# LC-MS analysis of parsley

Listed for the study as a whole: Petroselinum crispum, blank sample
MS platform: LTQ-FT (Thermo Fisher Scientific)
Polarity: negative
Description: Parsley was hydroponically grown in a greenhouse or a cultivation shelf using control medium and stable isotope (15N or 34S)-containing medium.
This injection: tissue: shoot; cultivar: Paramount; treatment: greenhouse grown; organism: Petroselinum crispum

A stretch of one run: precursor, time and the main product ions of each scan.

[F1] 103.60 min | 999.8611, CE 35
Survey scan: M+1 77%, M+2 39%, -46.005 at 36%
peak;mass/charge;rel_int
1;355.668;311
2;381.056;670
3;425.034;323
4;480.448;879
5;526.232;939
6;581.419;310
7;581.572;832
8;649.994;599
9;675.445;364
10;681.706;350
11;717.087;308
12;820.673;333
13;850.020;999
14;922.643;506

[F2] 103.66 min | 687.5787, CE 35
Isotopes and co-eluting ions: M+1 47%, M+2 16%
peak;mass/charge;rel_int
1;255.233;275
2;279.234;839
3;280.237;999
4;334.898;214
5;381.072;230
6;390.296;141
7;409.325;196
8;480.477;313
9;504.088;189
10;526.275;387
11;581.677;414
12;594.159;180
13;641.574;366
14;650.039;291

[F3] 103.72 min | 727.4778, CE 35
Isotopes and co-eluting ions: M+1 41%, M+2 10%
peak;mass/charge;rel_int
1;224.977;407
2;257.009;423
3;261.929;538
4;315.748;451
5;317.340;420
6;380.921;585
7;381.077;999
8;448.760;475
9;451.755;500
10;502.329;716
11;581.617;633
12;581.655;779
13;613.644;415
14;627.874;544

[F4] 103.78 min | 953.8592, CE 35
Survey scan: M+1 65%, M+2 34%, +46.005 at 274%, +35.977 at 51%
peak;mass/charge;rel_int
1;315.735;119
2;334.786;81
3;381.063;227
4;394.672;107
5;441.216;74
6;443.881;74
7;448.979;73
8;525.962;62
9;588.290;72
10;590.733;88
11;698.758;67
12;699.562;999
13;930.970;63
14;937.830;817

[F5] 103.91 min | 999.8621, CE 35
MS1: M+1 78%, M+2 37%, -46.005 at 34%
peak;mass/charge;rel_int
1;274.131;367
2;315.705;313
3;315.747;439
4;336.384;279
5;381.070;976
6;412.456;561
7;481.460;321
8;502.318;999
9;502.429;319
10;649.675;405
11;725.064;324
12;725.278;332
13;725.815;340
14;850.091;622

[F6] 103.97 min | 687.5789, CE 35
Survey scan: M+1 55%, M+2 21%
peak;mass/charge;rel_int
1;189.234;535
2;203.155;464
3;215.254;448
4;222.100;530
5;316.888;467
6;316.964;497
7;364.941;524
8;365.032;572
9;442.039;999
10;552.478;533
11;570.277;450
12;570.455;495
13;570.607;504
14;581.671;966

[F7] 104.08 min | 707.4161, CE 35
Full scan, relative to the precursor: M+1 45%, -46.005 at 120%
peak;mass/charge;rel_int
1;278.219;517
2;283.951;727
3;298.672;999
4;409.171;429
5;453.937;564
6;454.075;407
7;498.014;425
8;502.311;954
9;534.914;571
10;535.082;476
11;535.229;705
12;535.370;489
13;548.434;778
14;581.927;420

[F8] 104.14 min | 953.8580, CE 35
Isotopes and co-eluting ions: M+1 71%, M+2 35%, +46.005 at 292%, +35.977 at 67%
peak;mass/charge;rel_int
1;276.295;50
2;285.136;68
3;352.197;51
4;381.088;97
5;394.694;86
6;475.879;58
7;516.843;65
8;665.402;50
9;681.579;60
10;699.561;788
11;700.563;845
12;758.614;95
13;937.831;352
14;938.832;999

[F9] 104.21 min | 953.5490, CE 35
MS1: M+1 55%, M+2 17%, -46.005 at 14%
peak;mass/charge;rel_int
1;313.232;286
2;460.468;476
3;480.432;293
4;480.504;565
5;502.341;530
6;552.272;351
7;581.659;452
8;594.572;399
9;594.718;282
10;625.175;335
11;625.543;302
12;625.718;291
13;690.358;411
14;920.933;999

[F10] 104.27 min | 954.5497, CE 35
peak;mass/charge;rel_int
1;381.080;57
2;409.318;24
3;502.335;49
4;502.391;32
5;561.969;22
6;581.211;27
7;581.622;35
8;626.815;22
9;699.561;999
10;700.564;156
11;773.145;23
12;850.135;44
13;937.829;805
14;938.833;235

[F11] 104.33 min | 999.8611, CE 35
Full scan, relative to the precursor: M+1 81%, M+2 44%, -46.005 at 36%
peak;mass/charge;rel_int
1;302.894;272
2;381.095;544
3;389.761;343
4;409.223;302
5;439.313;500
6;502.331;832
7;526.238;999
8;572.009;489
9;580.972;304
10;637.884;377
11;757.367;500
12;850.099;625
13;850.314;423
14;940.741;276

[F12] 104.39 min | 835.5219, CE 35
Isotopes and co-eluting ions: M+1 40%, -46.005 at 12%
peak;mass/charge;rel_int
1;241.234;352
2;253.113;330
3;276.275;622
4;321.812;335
5;380.921;311
6;381.067;999
7;394.682;326
8;400.002;631
9;419.686;354
10;447.907;359
11;559.089;341
12;690.468;355
13;736.580;492
14;789.529;345

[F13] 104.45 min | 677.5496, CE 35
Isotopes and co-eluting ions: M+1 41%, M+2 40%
peak;mass/charge;rel_int
1;177.974;316
2;307.154;410
3;381.078;445
4;409.280;291
5;425.048;310
6;442.046;320
7;458.381;345
8;480.489;858
9;526.251;680
10;580.958;375
11;581.647;999
12;591.115;340
13;650.074;687
14;659.600;792

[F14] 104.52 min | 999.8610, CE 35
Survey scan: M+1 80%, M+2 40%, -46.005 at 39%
peak;mass/charge;rel_int
1;270.225;321
2;270.275;420
3;313.755;275
4;313.779;280
5;315.748;627
6;425.051;992
7;502.324;960
8;604.957;372
9;613.775;301
10;665.439;281
11;681.460;347
12;850.072;999
13;920.405;280
14;920.911;531

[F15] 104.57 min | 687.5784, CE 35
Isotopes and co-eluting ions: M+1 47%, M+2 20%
peak;mass/charge;rel_int
1;231.106;226
2;255.234;283
3;276.274;197
4;276.291;110
5;279.233;864
6;280.237;999
7;409.216;135
8;409.331;140
9;433.100;144
10;499.161;111
11;502.319;300
12;526.076;114
13;581.895;102
14;618.737;133

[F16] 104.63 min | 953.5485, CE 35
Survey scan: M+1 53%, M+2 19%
peak;mass/charge;rel_int
1;699.561;317
2;700.563;938
3;938.833;999

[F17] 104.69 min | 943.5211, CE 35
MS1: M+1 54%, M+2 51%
peak;mass/charge;rel_int
1;265.949;316
2;335.417;275
3;381.074;491
4;525.925;201
5;526.022;210
6;604.638;228
7;615.433;331
8;736.733;999
9;741.583;197
10;818.251;215
11;859.031;209
12;862.270;275
13;920.414;194
14;937.300;294

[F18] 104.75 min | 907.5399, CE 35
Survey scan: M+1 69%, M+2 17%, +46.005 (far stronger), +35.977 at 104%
peak;mass/charge;rel_int
1;304.950;249
2;381.073;441
3;394.686;388
4;501.287;211
5;502.326;546
6;526.913;218
7;527.219;221
8;592.698;231
9;711.832;217
10;736.732;999
11;736.885;243
12;767.571;214
13;825.963;282
14;846.891;248

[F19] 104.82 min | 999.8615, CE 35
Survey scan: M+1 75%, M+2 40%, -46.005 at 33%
peak;mass/charge;rel_int
1;322.838;276
2;334.894;331
3;381.074;719
4;414.827;466
5;415.004;389
6;427.176;294
7;442.538;291
8;442.688;344
9;448.379;543
10;676.049;307
11;736.462;287
12;736.551;387
13;737.223;456
14;850.078;999

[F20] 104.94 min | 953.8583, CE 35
peak;mass/charge;rel_int
1;277.912;188
2;359.717;177
3;445.983;190
4;446.114;212
5;504.940;182
6;529.382;187
7;529.815;192
8;690.486;177
9;699.561;999
10;748.843;170
11;850.053;718
12;864.704;214
13;920.886;265
14;937.831;583

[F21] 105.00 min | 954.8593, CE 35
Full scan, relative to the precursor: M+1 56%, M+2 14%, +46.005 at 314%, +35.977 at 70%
peak;mass/charge;rel_int
1;289.316;36
2;314.813;35
3;315.751;88
4;326.075;37
5;326.217;43
6;408.446;35
7;408.502;36
8;425.047;66
9;613.651;35
10;663.856;57
11;699.561;582
12;700.562;968
13;937.839;189
14;938.833;999

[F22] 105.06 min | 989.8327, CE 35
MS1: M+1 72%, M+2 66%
peak;mass/charge;rel_int
1;328.361;232
2;355.675;346
3;371.372;248
4;380.673;388
5;381.067;553
6;394.670;279
7;418.051;366
8;453.076;300
9;506.484;299
10;526.293;232
11;581.641;305
12;674.465;340
13;807.044;226
14;850.044;999

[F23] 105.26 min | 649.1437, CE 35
peak;mass/charge;rel_int
1;259.181;194
2;308.879;213
3;394.688;360
4;398.837;173
5;413.460;181
6;450.345;176
7;480.439;202
8;489.515;224
9;535.436;261
10;552.334;287
11;576.762;226
12;605.149;340
13;616.455;216
14;617.059;999

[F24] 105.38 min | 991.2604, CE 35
peak;mass/charge;rel_int
1;285.354;467
2;381.067;484
3;381.092;362
4;384.101;504
5;502.354;658
6;570.005;333
7;581.622;999
8;613.972;657
9;736.693;395
10;736.783;515
11;849.654;453
12;850.082;774
13;858.427;417
14;920.980;402

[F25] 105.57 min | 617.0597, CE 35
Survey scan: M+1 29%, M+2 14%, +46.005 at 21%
peak;mass/charge;rel_int
1;161.033;286
2;269.046;999
3;269.956;227
4;381.060;400
5;381.126;203
6;406.691;287
7;430.947;242
8;441.448;183
9;441.961;254
10;442.009;215
11;479.280;175
12;479.341;207
13;485.018;798
14;525.888;269

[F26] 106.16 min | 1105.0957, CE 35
peak;mass/charge;rel_int
1;315.757;725
2;425.053;674
3;493.453;343
4;493.599;283
5;502.336;854
6;552.522;428
7;735.866;480
8;772.892;432
9;848.735;365
10;850.096;999
11;914.567;345
12;917.590;337
13;921.794;337
14;976.477;347

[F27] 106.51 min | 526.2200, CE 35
peak;mass/charge;rel_int
1;170.019;680
2;295.792;344
3;297.163;314
4;323.189;539
5;356.381;400
6;373.815;445
7;373.971;441
8;413.878;332
9;413.992;390
10;460.454;630
11;475.783;426
12;475.936;485
13;480.248;354
14;502.304;999
